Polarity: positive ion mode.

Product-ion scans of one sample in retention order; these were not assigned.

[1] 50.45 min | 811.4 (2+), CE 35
strong (>30%): 680.1 736.6
medium (5-30%): 666.1 681.0 722.6 737.5 788.1 1065.5 1164.6 1165.6

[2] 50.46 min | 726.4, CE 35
strong (>30%): 609.2
medium (5-30%): 320.6 418.3 515.6 608.2 707.8
weak (<5%): 398.3 572.5 663.4 689.6

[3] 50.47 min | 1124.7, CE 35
strong (>30%): 1065.7 1066.7
medium (5-30%): 994.6 995.6 1105.7 1106.7
weak (<5%): 863.5 1037.7 1038.7 1096.6

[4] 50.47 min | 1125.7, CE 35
strong (>30%): 1066.6 1067.6
medium (5-30%): 995.6 996.7 1065.8 1097.7 1106.7 1107.7
weak (<5%): 1038.7 1039.6

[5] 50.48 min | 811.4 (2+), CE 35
strong (>30%): 680.1 736.6
medium (5-30%): 666.4 681.0 722.6 737.5 788.2 1164.5 1165.6 1221.6

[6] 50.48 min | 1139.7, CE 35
strong (>30%): 1081.6 1121.6
weak (<5%): 1010.6 1053.6 1111.7

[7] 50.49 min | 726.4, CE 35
strong (>30%): 609.1
medium (5-30%): 443.3 469.2 590.4 598.6 610.1 613.6 707.3 709.0 716.5

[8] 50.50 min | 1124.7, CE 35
strong (>30%): 1065.7 1066.7
medium (5-30%): 994.6 995.6 1105.7 1106.7
weak (<5%): 1037.7 1038.6 1095.7 1096.7

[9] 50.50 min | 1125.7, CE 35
strong (>30%): 1066.6 1067.6
medium (5-30%): 995.6 1106.6 1107.6
weak (<5%): 996.7 1038.7 1039.6 1096.6 1097.7

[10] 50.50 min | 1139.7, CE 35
strong (>30%): 1081.6 1121.7
weak (<5%): 914.5 1010.5 1053.6 1111.7 1121.0

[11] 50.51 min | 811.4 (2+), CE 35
strong (>30%): 680.2 736.7
medium (5-30%): 666.2 681.0 722.8 737.5 788.3 794.1 1164.6 1165.6

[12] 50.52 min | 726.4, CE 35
strong (>30%): 608.6 609.3
medium (5-30%): 413.5 417.5 527.3 600.3 634.8 691.5 707.5
weak (<5%): 488.3
